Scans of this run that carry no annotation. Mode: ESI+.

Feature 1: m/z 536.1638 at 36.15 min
BEGIN PEAKS
299.061,999
281.051,529
149.045,445
415.036,427
344.976,199
167.055,169
359.028,163
223.063,101
221.084,92
341.017,66
239.095,50
417.857,48
225.043,45
476.869,44
326.964,26
355.071,24
503.108,21
END PEAKS

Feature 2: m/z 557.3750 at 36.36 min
BEGIN PEAKS
501.313,999
445.250,874
557.375,341
295.146,167
389.188,70
END PEAKS

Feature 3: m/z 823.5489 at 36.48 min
BEGIN PEAKS
764.737,999
805.915,887
287.131,452
736.783,444
738.582,394
805.276,369
526.029,318
763.785,295
691.952,232
787.688,232
780.591,227
806.822,227
793.783,226
654.818,190
779.131,176
581.633,173
526.765,172
725.890,169
END PEAKS

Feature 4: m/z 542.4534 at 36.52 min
BEGIN PEAKS
542.452,999
456.393,602
413.338,354
499.399,319
469.401,111
387.321,98
430.329,80
385.307,55
486.390,55
387.274,54
441.371,52
527.427,48
271.045,47
471.368,44
344.269,37
243.015,34
455.386,28
430.218,25
END PEAKS

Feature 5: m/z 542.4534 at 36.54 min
BEGIN PEAKS
456.541,999
499.517,451
525.499,420
524.556,318
486.520,161
507.591,131
512.616,128
431.418,116
526.476,89
469.692,82
495.563,80
430.523,67
485.285,51
482.494,49
461.662,45
416.477,43
497.797,40
487.587,39
END PEAKS

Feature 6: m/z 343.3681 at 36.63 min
BEGIN PEAKS
312.297,999
259.206,98
311.300,73
248.242,64
244.097,61
219.929,53
165.110,53
91.041,50
END PEAKS

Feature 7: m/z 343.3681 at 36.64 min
BEGIN PEAKS
312.364,999
259.300,207
311.371,183
287.198,132
313.281,120
243.219,107
326.313,99
297.151,78
217.262,67
241.209,66
315.890,62
273.764,50
199.803,44
245.233,44
315.193,39
279.978,35
257.307,33
262.998,32
END PEAKS

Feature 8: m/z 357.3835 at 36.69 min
BEGIN PEAKS
339.401,999
313.256,490
340.371,257
338.661,226
241.197,184
311.688,167
298.732,106
310.713,98
217.260,87
233.295,78
115.052,74
258.266,68
329.367,62
324.843,53
189.194,52
266.102,51
270.182,49
291.111,48
END PEAKS

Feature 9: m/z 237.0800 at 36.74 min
BEGIN PEAKS
195.036,999
116.968,528
237.083,137
134.978,75
END PEAKS

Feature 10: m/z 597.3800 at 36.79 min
BEGIN PEAKS
579.550,999
489.449,410
505.454,352
487.443,203
251.134,115
341.223,93
475.534,69
383.453,55
201.120,53
580.672,47
227.277,38
231.152,32
249.245,30
END PEAKS

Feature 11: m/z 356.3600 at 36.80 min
BEGIN PEAKS
184.206,999
212.237,986
156.175,307
338.377,303
240.268,287
300.326,204
284.331,114
188.201,107
216.232,97
286.010,68
326.341,49
103.075,48
271.319,34
282.315,32
285.009,32
295.298,30
160.170,29
244.263,25
END PEAKS

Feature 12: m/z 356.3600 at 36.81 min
BEGIN PEAKS
321.304,999
267.232,780
268.223,501
311.353,479
298.221,469
269.287,416
314.291,409
297.345,341
216.009,226
244.279,222
249.750,172
313.293,147
227.961,145
340.417,132
287.256,129
181.150,109
END PEAKS

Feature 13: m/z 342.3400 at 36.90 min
BEGIN PEAKS
342.337,999
311.294,919
298.310,28
313.328,18
END PEAKS

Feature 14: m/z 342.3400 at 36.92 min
BEGIN PEAKS
324.381,999
312.379,401
314.379,134
299.287,93
326.154,85
258.077,63
289.316,46
232.282,42
175.208,38
323.370,37
210.073,34
304.277,34
332.370,29
281.064,28
217.014,25
256.284,25
248.296,24
125.107,22
END PEAKS

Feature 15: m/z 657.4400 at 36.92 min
BEGIN PEAKS
95.085,999
333.327,849
93.070,642
109.101,623
618.608,484
111.965,426
549.618,413
277.916,400
302.795,380
279.230,375
229.008,358
END PEAKS

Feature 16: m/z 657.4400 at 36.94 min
BEGIN PEAKS
639.673,999
537.849,856
640.694,567
597.674,426
599.667,322
613.670,315
642.246,291
594.678,284
559.792,261
621.916,248
600.812,211
545.613,197
468.742,193
421.433,188
583.592,186
597.064,171
638.690,160
609.635,154
END PEAKS

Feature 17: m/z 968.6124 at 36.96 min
BEGIN PEAKS
950.903,999
464.674,236
806.721,137
788.855,111
482.723,75
644.871,59
951.847,58
883.726,49
950.020,43
876.667,37
910.885,29
626.645,29
881.788,25
629.628,25
870.325,25
807.801,24
932.801,23
875.206,23
END PEAKS

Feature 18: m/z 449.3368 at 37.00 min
BEGIN PEAKS
431.520,999
432.464,74
123.135,62
405.498,52
433.321,40
365.284,36
407.477,36
430.434,34
321.400,23
327.845,22
169.040,22
421.486,22
125.147,21
205.263,20
END PEAKS

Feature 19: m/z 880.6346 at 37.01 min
BEGIN PEAKS
227.200,999
283.263,162
171.138,149
111.044,26
END PEAKS

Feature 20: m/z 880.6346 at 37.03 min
BEGIN PEAKS
227.280,999
863.891,171
228.072,49
862.716,46
END PEAKS

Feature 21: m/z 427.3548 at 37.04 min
BEGIN PEAKS
269.307,999
327.345,492
371.423,236
129.118,172
367.378,150
212.197,76
368.439,68
370.432,65
364.337,49
227.188,44
217.171,41
353.321,40
163.179,40
386.363,38
283.336,37
272.262,32
233.216,31
111.143,29
END PEAKS

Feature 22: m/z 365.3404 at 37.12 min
BEGIN PEAKS
113.060,999
123.117,806
109.101,761
137.132,711
365.337,590
151.148,555
95.086,548
294.279,384
137.096,353
123.080,352
97.101,351
127.075,348
111.117,315
155.106,312
141.091,292
165.164,286
347.330,285
151.111,280
END PEAKS

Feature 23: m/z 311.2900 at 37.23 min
BEGIN PEAKS
293.362,999
294.253,77
177.110,69
137.171,49
152.999,37
167.194,33
181.194,28
239.290,25
265.306,24
240.177,23
195.211,20
143.182,20
END PEAKS

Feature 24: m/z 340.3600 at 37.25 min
BEGIN PEAKS
304.292,999
313.301,601
280.316,519
281.297,457
255.992,454
284.301,293
325.352,248
283.287,199
239.209,158
214.216,138
221.262,128
243.161,122
137.899,119
187.096,110
END PEAKS

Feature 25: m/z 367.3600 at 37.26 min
BEGIN PEAKS
149.194,999
125.147,687
123.155,655
111.124,621
137.153,556
291.359,517
151.189,371
350.395,267
139.113,252
332.357,143
135.153,140
127.143,120
281.787,104
END PEAKS

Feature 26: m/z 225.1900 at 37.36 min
BEGIN PEAKS
208.237,999
168.193,831
124.125,431
153.179,316
125.150,315
183.198,188
139.176,162
197.253,149
123.113,95
113.151,80
209.146,79
155.153,74
109.149,71
166.214,69
125.900,65
169.161,60
97.117,53
141.080,50
END PEAKS

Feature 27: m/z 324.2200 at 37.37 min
BEGIN PEAKS
279.258,999
306.363,888
242.299,372
307.351,273
264.243,219
289.341,161
240.250,111
170.200,95
278.304,93
124.145,91
265.292,81
184.215,62
128.048,53
109.106,51
239.197,50
164.129,50
204.223,47
207.142,47
END PEAKS

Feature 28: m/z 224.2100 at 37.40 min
BEGIN PEAKS
167.217,999
153.084,330
113.084,193
208.152,190
136.955,122
168.105,106
183.155,62
123.126,34
111.102,32
END PEAKS

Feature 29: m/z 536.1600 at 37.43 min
BEGIN PEAKS
299.062,999
415.036,524
281.051,520
149.045,366
359.028,151
167.055,140
503.107,112
344.976,112
476.870,100
223.063,86
221.084,81
341.017,64
239.094,58
417.857,36
297.082,26
END PEAKS

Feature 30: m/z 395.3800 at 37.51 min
BEGIN PEAKS
151.187,999
177.217,735
109.145,734
165.217,657
127.103,413
137.179,393
251.314,380
337.420,370
349.774,355
139.146,313
319.687,310
350.668,303
271.340,240
167.114,224
END PEAKS

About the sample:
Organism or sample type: Homo sapiens
Mass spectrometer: LTQ Orbitrap Velos
Study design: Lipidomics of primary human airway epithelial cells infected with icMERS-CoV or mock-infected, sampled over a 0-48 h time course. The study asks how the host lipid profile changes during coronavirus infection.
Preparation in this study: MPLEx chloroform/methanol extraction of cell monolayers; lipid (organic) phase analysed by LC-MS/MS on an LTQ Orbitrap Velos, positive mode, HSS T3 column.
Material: primary human airway epithelial cells
Treatment: icMERS-CoV infection
Time: 12 h
Method: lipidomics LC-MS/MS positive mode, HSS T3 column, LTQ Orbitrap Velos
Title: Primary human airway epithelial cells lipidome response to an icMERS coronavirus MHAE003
